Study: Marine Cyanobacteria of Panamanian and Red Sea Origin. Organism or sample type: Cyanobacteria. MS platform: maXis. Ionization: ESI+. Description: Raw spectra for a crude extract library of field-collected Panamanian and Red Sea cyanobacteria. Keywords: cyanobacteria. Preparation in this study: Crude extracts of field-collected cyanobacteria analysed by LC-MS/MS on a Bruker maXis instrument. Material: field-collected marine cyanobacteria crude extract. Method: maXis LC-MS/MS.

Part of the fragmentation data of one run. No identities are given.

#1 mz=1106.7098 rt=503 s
m/z (Th),RA %
128.106,2.5
147.121,2.4
311.261,3.6
554.369,2.4
561.367,2.0
562.349,1.7
568.850,4.4
569.352,3.8
676.456,2.0
679.479,2.3
1086.758,3.2
1101.756,1.8
1104.691,3.3
1106.717,100.0

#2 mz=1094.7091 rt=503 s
m/z (Th),RA %
156.100,34.1
170.119,30.4
182.114,29.2
225.163,38.4
281.183,31.6
283.198,42.3
296.196,32.2
338.243,28.2
409.279,30.7
451.329,23.9
464.308,25.8
577.393,38.4
676.442,25.5
690.474,35.0
691.489,35.0
803.560,47.2
1092.705,91.4
1094.718,100.0

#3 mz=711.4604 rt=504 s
m/z (Th),RA %
372.743,4.4
441.281,4.7
531.615,3.8
568.710,4.2
581.823,3.9
593.363,4.4
597.394,2.6
647.415,6.3
679.436,18.0
680.448,11.5
681.436,3.8
681.484,4.3
708.498,44.8
709.431,2.8
709.500,28.3
711.464,100.0

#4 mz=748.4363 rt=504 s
m/z (Th),RA %
259.074,14.0
265.066,9.1
458.246,12.0
537.277,9.6
561.303,13.1
568.843,9.1
625.353,18.1
657.376,22.5
659.375,13.0
689.406,9.2
690.398,9.6
691.398,13.3
692.393,12.4
716.421,9.7
721.424,10.2
722.439,19.2
723.432,14.0
748.438,100.0

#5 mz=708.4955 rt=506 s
m/z (Th),RA %
155.109,1.9
156.109,1.9
317.705,2.7
362.735,1.2
363.238,2.1
406.224,2.0
593.370,3.3
615.751,1.6
647.408,2.5
667.483,1.5
674.350,1.5
678.495,2.5
679.433,6.9
680.443,2.6
681.493,5.2
682.488,2.1
706.477,2.7
708.503,100.0

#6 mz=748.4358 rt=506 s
m/z (Th),RA %
226.027,8.3
289.086,10.5
316.095,7.5
365.153,7.6
370.133,7.3
417.188,7.9
484.220,11.8
625.346,14.1
629.389,8.3
657.380,14.5
659.383,21.3
661.388,10.2
689.405,22.4
691.415,10.9
721.428,10.5
722.438,9.7
723.430,9.7
748.440,100.0

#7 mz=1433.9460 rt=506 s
m/z (Th),RA %
748.443,100.0
749.447,34.8
750.440,55.1
751.445,13.8
752.445,6.7

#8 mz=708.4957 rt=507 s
m/z (Th),RA %
158.077,1.4
175.151,1.4
195.106,1.4
362.733,3.3
363.237,1.7
439.966,1.3
448.235,1.4
564.927,1.3
594.371,1.6
595.426,1.7
678.484,1.4
679.437,3.6
679.495,2.7
680.450,3.3
681.496,7.7
682.496,4.0
706.482,3.2
708.503,100.0

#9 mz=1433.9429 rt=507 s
m/z (Th),RA %
691.407,3.5
708.494,3.6
748.443,100.0
749.443,46.2
750.441,56.4
750.529,4.4
751.439,33.6
752.442,10.5
753.458,3.8
1317.201,3.1

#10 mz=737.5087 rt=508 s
m/z (Th),RA %
136.922,17.7
137.094,13.0
173.127,15.2
185.135,13.0
195.129,13.2
247.172,23.5
279.194,11.7
401.292,14.7
421.290,12.7
469.376,14.7
499.324,31.7
513.358,22.0
557.368,100.0
558.372,21.5
571.378,34.5
707.493,16.2
709.486,17.0
737.518,51.0

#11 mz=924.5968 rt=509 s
m/z (Th),RA %
565.950,3.6
568.849,4.6
677.976,3.6
789.976,3.4
907.215,3.3
922.011,57.1
922.598,100.0
923.009,13.6
924.604,22.7

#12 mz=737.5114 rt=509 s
m/z (Th),RA %
195.135,17.0
279.184,15.9
305.210,15.6
421.286,17.8
441.276,14.8
449.308,14.8
499.326,32.6
527.330,15.6
529.164,14.4
541.359,31.1
557.367,100.0
558.371,30.4
571.378,48.9
733.513,15.6
734.497,17.4
735.393,21.1
735.498,28.5
737.519,91.5

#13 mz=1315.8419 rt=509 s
m/z (Th),RA %
630.364,5.7
631.355,3.8
632.325,4.7
688.377,19.6
689.386,30.1
690.384,21.4
691.379,8.6
716.404,3.8
746.419,6.2
747.421,3.6
748.340,4.7
748.439,100.0
749.439,22.1
749.565,4.7
750.437,49.8
751.443,19.1
752.445,5.3

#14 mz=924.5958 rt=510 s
m/z (Th),RA %
283.998,3.4
568.854,3.3
571.322,3.4
895.608,3.6
922.009,42.5
922.224,4.2
922.485,3.8
922.595,100.0
923.009,13.5
924.606,24.1

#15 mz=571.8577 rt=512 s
m/z (Th),RA %
182.116,5.6
193.152,6.7
315.712,6.5
317.177,7.1
321.688,7.5
378.241,11.3
414.272,5.7
415.751,6.5
549.062,7.0
554.873,7.2
555.372,6.5
568.852,100.0
569.355,59.1
569.859,32.2
571.861,33.7

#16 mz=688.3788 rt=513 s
m/z (Th),RA %
137.090,7.9
143.088,8.4
191.012,7.1
260.068,8.4
376.123,7.3
417.186,7.0
466.212,7.2
506.286,7.0
532.278,13.0
562.290,9.0
563.297,7.1
564.292,10.6
594.318,7.9
629.336,9.6
656.369,8.0
661.378,13.7
663.372,8.8
688.385,100.0

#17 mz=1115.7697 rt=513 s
m/z (Th),RA %
182.118,27.1
197.166,13.1
409.280,20.9
426.308,14.2
452.332,21.1
522.366,16.8
568.853,24.4
569.361,22.2
577.381,17.2
635.454,13.1
690.482,24.4
691.468,12.1
820.502,12.5
872.582,13.8
1098.752,100.0
1099.754,59.9
1100.763,22.4
1101.763,13.8

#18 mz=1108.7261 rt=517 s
m/z (Th),RA %
197.132,6.4
281.188,5.7
411.221,8.2
550.505,5.2
562.844,8.1
1099.262,7.7
1106.719,71.1
1106.830,9.9
1108.729,100.0

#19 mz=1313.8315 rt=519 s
m/z (Th),RA %
688.382,100.0
689.381,30.2
690.383,50.7
691.385,25.6
692.391,12.6
706.496,7.9

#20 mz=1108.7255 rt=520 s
m/z (Th),RA %
260.103,3.4
549.485,5.6
563.377,3.6
1089.737,2.4
1105.722,2.3
1106.719,27.2
1107.085,2.4
1108.737,100.0

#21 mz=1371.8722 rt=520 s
m/z (Th),RA %
648.443,11.6
688.381,50.5
688.598,4.9
688.810,7.0
689.383,17.7
690.387,34.4
691.393,18.3
692.407,8.3
746.429,100.0
747.427,52.5
748.425,82.9
749.426,18.4
750.430,21.4

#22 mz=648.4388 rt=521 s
m/z (Th),RA %
179.101,3.0
221.131,2.6
223.148,2.7
305.197,3.9
319.171,3.8
648.447,100.0

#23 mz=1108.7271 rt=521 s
m/z (Th),RA %
549.478,5.3
945.703,4.7
1087.743,2.8
1106.724,34.7
1106.858,2.8
1108.739,100.0

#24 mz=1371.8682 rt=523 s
m/z (Th),RA %
688.385,40.3
688.501,4.5
689.383,17.5
690.164,3.5
690.385,24.2
691.387,13.6
692.384,5.9
746.426,100.0
747.427,43.3
748.140,3.8
748.426,47.7
748.571,6.8
749.427,11.9
750.430,4.2

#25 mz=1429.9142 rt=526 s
m/z (Th),RA %
633.350,4.9
746.424,100.0
747.432,38.0
748.425,66.7
749.425,30.2
750.440,6.1
751.516,3.1
1429.915,3.9

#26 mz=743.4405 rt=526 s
m/z (Th),RA %
211.161,43.9
292.082,50.8
294.084,65.1
343.138,40.2
403.315,44.7
557.286,46.2
602.815,45.5
617.420,43.2
623.330,40.9
636.883,45.5
652.371,100.0
653.367,47.7
684.384,88.6
685.379,52.3
688.385,56.8
714.407,60.6
716.428,50.0
741.532,53.8

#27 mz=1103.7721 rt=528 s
m/z (Th),RA %
562.862,53.7
678.469,76.9
1085.738,52.6
1086.761,100.0
1087.768,90.5
1101.649,42.1

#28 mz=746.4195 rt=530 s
m/z (Th),RA %
526.261,4.0
540.278,6.5
559.288,4.3
588.300,4.5
591.305,4.4
618.320,4.9
620.327,9.6
652.353,6.2
653.363,4.7
654.348,4.9
682.385,9.9
684.384,9.2
685.384,4.9
687.392,4.4
714.401,5.6
715.411,5.9
716.397,6.2
746.425,100.0

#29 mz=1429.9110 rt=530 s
m/z (Th),RA %
699.987,3.3
746.305,4.8
746.424,100.0
747.428,51.4
748.427,60.8
749.425,27.7
750.422,6.4

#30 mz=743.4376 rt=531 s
m/z (Th),RA %
293.163,48.0
420.141,65.9
558.292,52.1
586.279,50.4
588.304,69.9
618.315,56.1
620.327,72.4
636.322,52.8
650.345,100.0
652.375,82.1
653.364,79.7
655.354,74.0
682.368,99.2
684.382,96.7
686.394,76.4
688.388,58.5
714.402,87.8
719.415,74.8

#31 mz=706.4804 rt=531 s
m/z (Th),RA %
84.013,1.9
185.079,1.9
219.100,1.5
236.740,1.9
267.160,1.9
314.692,2.7
319.149,1.8
361.738,2.3
363.729,2.0
383.150,1.5
383.235,2.3
388.251,2.3
399.223,2.7
410.177,2.0
675.450,2.0
676.463,2.3
703.986,2.6
706.485,100.0

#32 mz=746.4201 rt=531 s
m/z (Th),RA %
151.115,4.6
251.056,4.5
258.071,5.0
388.242,6.0
410.157,4.5
588.307,6.6
589.293,4.8
618.321,5.0
619.310,5.9
620.327,5.3
650.349,5.4
652.353,5.0
682.367,5.1
683.366,4.4
684.392,6.1
686.396,5.5
715.401,4.4
746.426,100.0

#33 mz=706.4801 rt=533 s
m/z (Th),RA %
253.151,3.1
347.731,3.9
388.238,2.8
703.323,3.8
703.458,2.6
704.492,5.3
706.486,100.0

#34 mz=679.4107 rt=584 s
m/z (Th),RA %
131.088,3.8
286.164,2.8
323.179,3.3
335.205,3.5
350.224,3.8
379.241,4.9
429.273,3.8
490.242,2.9
532.360,2.9
547.302,4.2
593.427,4.8
602.377,3.3
609.414,2.8
623.450,22.5
624.466,5.0
676.954,4.2
677.407,4.1
679.417,100.0

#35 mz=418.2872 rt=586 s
m/z (Th),RA %
125.058,30.7
135.043,27.3
153.055,100.0
153.076,18.2
171.062,47.3
227.126,94.0
228.123,20.7
416.295,13.8

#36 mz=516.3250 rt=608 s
m/z (Th),RA %
123.043,6.8
133.068,6.6
174.124,11.3
175.113,10.0
202.122,19.4
209.079,8.0
230.112,5.8
248.126,16.8
257.240,9.2
257.262,6.5
261.108,12.0
266.138,8.8
299.060,5.2
344.183,16.4
404.189,4.9
405.218,6.6
456.309,9.4
516.327,100.0

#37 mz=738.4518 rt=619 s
m/z (Th),RA %
97.063,7.4
107.969,7.7
326.142,5.4
351.237,5.0
367.295,7.4
504.735,7.4
651.832,7.8
676.414,5.8
708.463,5.8
710.460,6.1
735.585,12.2
738.456,100.0

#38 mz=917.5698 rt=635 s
m/z (Th),RA %
239.238,59.6
546.338,41.4
915.592,54.5
917.570,100.0

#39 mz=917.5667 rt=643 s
m/z (Th),RA %
311.297,76.2
403.336,45.2
538.259,100.0
549.321,52.4
721.954,72.6
915.588,57.1

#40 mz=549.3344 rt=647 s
m/z (Th),RA %
151.076,9.4
161.063,8.1
171.114,13.6
179.074,12.6
185.131,10.9
197.134,8.0
207.065,9.6
208.069,9.9
225.072,32.2
226.087,10.9
336.184,7.3
377.194,8.0
437.217,13.0
438.222,13.7
479.483,7.0
489.322,7.3
546.484,8.8
549.339,100.0

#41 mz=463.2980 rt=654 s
m/z (Th),RA %
180.094,6.5
225.077,4.8
352.184,4.5
463.302,100.0

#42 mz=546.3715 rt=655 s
m/z (Th),RA %
133.067,54.3
139.075,25.4
143.084,27.4
161.061,43.1
185.082,23.9
190.050,28.9
207.065,81.7
225.072,56.3
261.172,33.5
281.145,23.9
355.210,30.0
357.226,29.4
377.174,26.9
435.264,27.9
520.149,30.5
543.392,41.6
544.390,48.7
546.377,100.0

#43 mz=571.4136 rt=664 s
m/z (Th),RA %
161.056,8.3
163.077,12.8
181.047,8.7
195.120,7.1
207.069,20.4
218.980,12.2
225.085,7.3
235.055,6.6
238.138,7.5
294.204,7.3
309.136,8.8
327.183,7.7
425.171,7.5
535.364,7.5
565.386,7.4
569.312,6.4
569.395,6.0
571.417,100.0

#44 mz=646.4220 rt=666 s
m/z (Th),RA %
223.096,11.1
235.132,10.3
241.106,12.2
262.143,11.2
274.140,16.9
280.154,19.7
284.126,11.5
362.161,11.4
472.263,9.3
474.282,16.9
475.286,9.6
534.308,11.4
537.276,8.6
584.383,8.9
585.400,18.5
586.405,16.1
644.412,53.8
646.430,100.0

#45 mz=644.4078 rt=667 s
m/z (Th),RA %
234.149,24.4
246.145,9.1
256.130,10.4
262.140,9.6
280.156,12.2
299.164,6.9
302.144,11.1
362.153,6.9
473.262,9.8
475.291,7.5
477.322,13.5
529.333,6.9
534.303,9.4
584.394,14.3
585.394,7.0
586.415,11.0
641.458,8.2
644.412,100.0

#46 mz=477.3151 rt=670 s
m/z (Th),RA %
128.061,0.8
153.054,10.6
154.055,3.9
155.058,0.6
171.066,1.3
179.064,0.5
193.042,0.7
219.136,0.5
253.066,1.5
311.293,1.7
365.192,3.1
366.193,1.6
417.297,1.2
463.158,0.7
475.369,0.6
477.319,100.0

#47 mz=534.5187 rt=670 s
m/z (Th),RA %
143.015,28.0
181.121,43.5
204.143,53.0
221.119,38.7
225.034,34.5
236.128,81.0
254.136,29.2
276.122,73.8
278.285,100.0
280.270,38.1
294.138,25.0
301.225,39.3
302.230,29.8
375.270,37.5
407.300,23.8
477.323,22.6
532.360,50.6

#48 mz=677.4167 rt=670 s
m/z (Th),RA %
187.079,6.1
205.087,4.1
279.086,9.3
280.261,7.2
293.174,5.6
393.148,8.5
395.170,4.2
449.223,4.3
505.277,15.8
506.268,6.4
507.274,6.7
537.388,4.6
562.352,8.2
617.398,22.1
618.389,4.8
675.418,5.5
675.473,4.4
677.425,100.0

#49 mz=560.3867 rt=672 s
m/z (Th),RA %
151.073,9.4
161.058,7.0
179.067,12.3
197.078,9.9
272.123,5.2
336.138,5.6
372.181,6.0
446.250,28.8
447.261,4.7
448.268,11.6
451.222,5.0
500.367,6.3
503.331,4.8
535.277,4.6
540.489,4.7
557.436,7.8
558.375,100.0
560.391,99.9

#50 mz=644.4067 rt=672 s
m/z (Th),RA %
223.095,10.6
234.149,13.6
246.155,14.4
256.131,15.1
262.141,34.7
274.143,12.4
280.152,11.8
292.147,11.8
472.262,15.9
474.290,15.6
477.316,35.5
478.318,12.6
534.300,13.8
584.387,16.9
585.391,14.7
641.454,18.5
642.450,12.7
644.414,100.0

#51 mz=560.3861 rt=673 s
m/z (Th),RA %
179.069,11.1
181.123,10.1
190.123,9.3
197.080,20.4
208.135,8.9
216.100,6.5
236.126,8.2
276.120,11.4
331.183,7.4
334.120,11.9
388.244,12.3
446.251,12.7
447.246,10.6
448.269,12.0
449.269,11.0
500.369,8.9
558.375,96.6
560.390,100.0

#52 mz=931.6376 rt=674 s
m/z (Th),RA %
123.122,5.9
153.055,3.9
171.061,13.5
233.174,3.9
417.286,10.1
477.317,100.0
478.321,20.2
479.325,5.6
537.260,4.2
537.391,7.1
558.441,6.6
560.336,3.9
563.351,4.0
565.251,5.0
623.257,5.7
887.565,3.6
929.643,6.5

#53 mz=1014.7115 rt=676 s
m/z (Th),RA %
146.122,3.9
197.075,8.7
388.251,3.8
434.353,4.1
448.263,5.1
477.317,22.1
478.320,6.1
498.351,3.7
500.366,6.3
558.373,24.7
559.381,11.2
560.392,100.0
561.394,35.9
562.396,16.0
563.137,4.2
563.354,18.6
564.360,14.7
1012.680,4.9

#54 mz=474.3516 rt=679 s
m/z (Th),RA %
95.030,6.4
125.060,33.3
135.044,16.6
153.055,100.0
154.060,8.9
171.065,85.2
172.066,9.4
252.115,5.7
283.189,11.0
284.191,4.7
305.168,10.8
365.191,18.1
366.192,6.6
383.401,5.7
417.296,4.8
471.329,4.6
472.339,16.7
474.354,88.4

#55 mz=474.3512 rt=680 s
m/z (Th),RA %
109.063,4.0
125.060,12.9
126.064,3.8
135.042,8.3
135.122,4.9
136.048,4.0
137.133,3.4
149.092,4.1
153.053,23.1
169.093,3.4
171.066,20.3
283.190,3.4
305.123,4.2
305.177,7.8
362.228,6.3
365.189,4.7
472.337,7.4
474.356,100.0

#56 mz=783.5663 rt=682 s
m/z (Th),RA %
301.139,7.9
391.280,6.6
393.298,100.0
394.299,22.2
413.267,42.2
414.267,14.9

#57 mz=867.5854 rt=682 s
m/z (Th),RA %
108.145,5.0
362.231,18.8
365.195,6.8
413.266,11.4
414.272,5.9
474.354,100.0
475.358,59.2
476.362,6.7
477.319,65.3
478.323,34.6
479.333,12.2
480.335,8.8
495.297,7.6
533.256,4.8
593.278,9.4
594.271,5.6
726.010,5.0
865.616,8.7

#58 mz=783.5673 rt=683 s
m/z (Th),RA %
301.140,5.6
391.283,10.9
392.281,3.5
393.298,100.0
394.300,22.9
395.304,4.2
413.266,52.5
414.270,13.9

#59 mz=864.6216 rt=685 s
m/z (Th),RA %
362.231,7.0
363.233,4.1
365.194,3.7
391.282,3.9
413.268,7.4
472.339,11.4
473.333,4.5
474.355,100.0
475.360,31.3
476.358,4.4
477.318,59.9
478.316,17.5
479.327,4.1
495.299,5.5
533.257,4.7
592.264,6.1
593.267,10.4
862.696,3.6

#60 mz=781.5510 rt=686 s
m/z (Th),RA %
301.140,10.6
391.282,85.5
392.285,15.8
393.295,7.2
413.267,100.0
414.269,22.4

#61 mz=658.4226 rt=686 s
m/z (Th),RA %
202.135,6.8
228.134,10.8
229.121,7.4
246.148,18.1
247.149,10.3
256.132,16.0
265.143,12.4
274.146,20.3
292.155,18.7
310.153,7.3
374.163,11.4
413.284,7.4
486.280,17.1
487.299,12.7
546.306,10.0
598.405,24.9
599.396,7.9
658.429,100.0

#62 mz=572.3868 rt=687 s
m/z (Th),RA %
165.161,4.7
175.108,10.5
177.090,7.0
183.119,4.5
202.122,16.1
220.133,8.4
248.129,9.6
266.139,7.6
288.120,6.9
317.175,9.8
348.139,4.9
400.245,7.9
401.253,4.9
402.251,5.9
408.110,4.6
512.371,4.7
569.426,4.7
572.391,100.0

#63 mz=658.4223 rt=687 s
m/z (Th),RA %
145.061,4.4
183.124,3.8
219.136,6.7
228.136,9.3
246.147,13.3
256.133,8.4
274.143,13.2
292.154,15.2
314.134,6.8
374.160,7.7
434.176,5.2
486.283,9.2
487.283,5.5
538.388,4.1
539.387,4.4
546.301,8.2
598.409,12.2
658.430,100.0

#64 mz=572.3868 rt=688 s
m/z (Th),RA %
121.060,2.9
175.108,4.3
202.123,8.4
220.133,4.2
230.117,3.8
248.130,9.2
266.137,5.3
267.145,4.2
288.120,7.1
317.170,3.9
348.150,3.9
391.284,4.4
400.243,13.7
401.253,5.0
460.269,5.8
512.367,3.2
513.390,3.2
572.391,100.0

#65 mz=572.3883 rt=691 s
m/z (Th),RA %
174.130,2.6
175.110,4.7
202.123,18.9
220.132,5.6
230.118,2.9
248.128,19.5
249.131,4.0
266.139,7.0
267.140,2.6
288.120,8.5
317.173,4.5
348.142,9.8
400.246,15.8
401.250,6.2
460.267,13.9
512.371,13.9
513.373,4.2
572.392,100.0

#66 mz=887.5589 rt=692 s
m/z (Th),RA %
248.127,54.6
266.140,32.2
267.144,9.2
378.262,29.6
503.243,9.6
548.241,20.8
549.245,22.3
550.253,25.3
551.418,9.2
559.233,13.1
575.262,9.9
591.258,40.1
592.265,16.8
608.268,31.4
609.269,60.9
610.271,44.8
611.281,12.8
887.568,100.0

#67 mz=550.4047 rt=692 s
m/z (Th),RA %
174.131,12.9
175.110,25.5
197.120,17.7
202.123,58.6
220.134,41.5
221.120,16.5
225.123,15.5
230.117,11.6
248.128,94.5
249.129,16.6
266.139,100.0
266.283,9.9
278.284,55.5
296.292,11.5
337.249,16.7
378.263,19.3
534.526,78.8
535.527,16.6

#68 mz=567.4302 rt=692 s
m/z (Th),RA %
107.083,13.9
202.121,25.9
203.127,17.2
220.133,19.7
248.129,91.7
262.247,20.2
266.138,100.0
267.141,23.1
317.164,13.4
378.265,33.2
379.262,25.3
400.244,27.7
460.269,35.4
512.368,36.7
526.290,16.7
546.530,14.3
565.370,14.1
567.429,12.9

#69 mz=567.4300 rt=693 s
m/z (Th),RA %
147.117,30.8
193.126,31.2
202.122,72.3
220.130,35.2
248.128,100.0
262.255,56.5
263.256,32.4
266.138,96.0
290.286,32.0
302.061,30.0
378.257,42.3
400.248,45.1
459.293,33.2
476.371,41.5
512.388,32.4
546.524,37.2
547.533,40.3
565.365,35.6

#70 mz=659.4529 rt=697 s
m/z (Th),RA %
181.080,9.1
223.143,15.7
230.151,12.7
274.142,9.1
306.203,8.1
333.138,13.6
334.130,7.8
335.123,9.3
337.282,7.6
353.201,11.8
354.212,8.9
383.136,8.1
443.322,8.4
465.327,7.6
547.333,16.8
599.437,18.5
600.434,8.2
659.458,100.0

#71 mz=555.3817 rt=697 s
m/z (Th),RA %
177.160,10.6
189.138,7.8
195.073,8.1
278.284,55.4
279.280,8.8
296.290,7.1
297.131,11.3
367.250,12.9
534.526,19.8
535.458,10.9
535.522,12.0
536.532,8.4
537.299,7.7
552.431,19.5
553.283,18.2
553.436,17.3
553.510,9.0
555.387,100.0

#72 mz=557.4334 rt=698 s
m/z (Th),RA %
161.124,4.3
170.185,7.2
179.033,4.6
195.070,5.1
237.108,5.4
338.166,6.7
365.297,6.8
367.248,4.7
536.518,4.4
554.238,6.2
554.537,7.0
555.385,33.1
555.507,6.7
557.438,100.0

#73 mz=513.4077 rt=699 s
m/z (Th),RA %
100.861,5.6
143.016,4.9
413.263,3.9
414.267,4.8
456.330,3.3
493.423,5.2
511.358,13.3
513.414,100.0

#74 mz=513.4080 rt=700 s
m/z (Th),RA %
97.102,3.1
109.099,2.0
194.102,3.1
484.187,2.2
511.358,30.2
513.411,100.0
